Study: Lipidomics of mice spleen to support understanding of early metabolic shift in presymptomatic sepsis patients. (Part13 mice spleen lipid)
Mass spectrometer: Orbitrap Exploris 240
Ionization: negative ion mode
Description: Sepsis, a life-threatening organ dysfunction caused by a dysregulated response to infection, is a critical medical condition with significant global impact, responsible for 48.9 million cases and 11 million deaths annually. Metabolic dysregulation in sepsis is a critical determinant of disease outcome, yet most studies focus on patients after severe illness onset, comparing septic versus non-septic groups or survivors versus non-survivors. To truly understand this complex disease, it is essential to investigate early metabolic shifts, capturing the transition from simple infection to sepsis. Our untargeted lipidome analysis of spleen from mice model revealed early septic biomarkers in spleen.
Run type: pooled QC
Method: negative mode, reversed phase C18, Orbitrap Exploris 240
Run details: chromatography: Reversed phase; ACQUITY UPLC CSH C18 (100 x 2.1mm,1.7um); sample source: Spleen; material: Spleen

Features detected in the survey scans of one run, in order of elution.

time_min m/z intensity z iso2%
0.99 535.019 3.8e5 1 24
0.99 501.099 3.3e5 - -
1.00 507.939 2.3e6 1 52
1.00 533.059 2.2e6 1 22
1.00 612.330 1.7e6 1 -
1.00 551.983 1.7e6 1 69
1.00 562.012 1.5e6 1 27
1.00 517.968 1.1e6 1 24
1.00 497.910 1.1e6 1 80
1.00 501.904 2.9e5 - -
1.01 359.084 2.5e6 1 12
1.01 682.074 1.7e6 1 -
1.01 740.042 1.3e6 1 49
1.01 440.941 9.8e5 - -
1.01 716.052 9.4e5 1 93
1.01 651.122 9.2e5 1 35
1.01 441.937 8.1e5 - -
1.01 538.315 6.5e5 1 -
1.01 349.055 5.5e5 1 49
1.01 401.052 4.9e5 - -
1.01 462.946 3.7e5 - -
1.01 497.034 2.8e5 - -
1.02 575.905 3.1e5 - -
1.03 565.012 1.2e6 1 24
1.03 295.228 3.0e5 - -
1.04 524.278 2.9e6 1 -
1.04 756.073 1.9e6 1 60
1.04 533.998 1.4e6 1 26
1.04 892.040 9.2e5 1 65
1.04 816.040 8.8e5 1 49
1.04 579.064 8.4e5 1 -
1.04 477.050 7.0e5 - -
1.04 555.027 5.6e5 - -
1.04 479.047 3.9e5 - -
1.04 656.317 2.9e5 - -
1.05 449.043 2.9e6 1 31
1.05 671.099 1.8e6 1 -
1.05 599.060 1.8e6 - -
1.05 521.082 1.6e6 1 -
1.05 600.061 1.1e6 - -
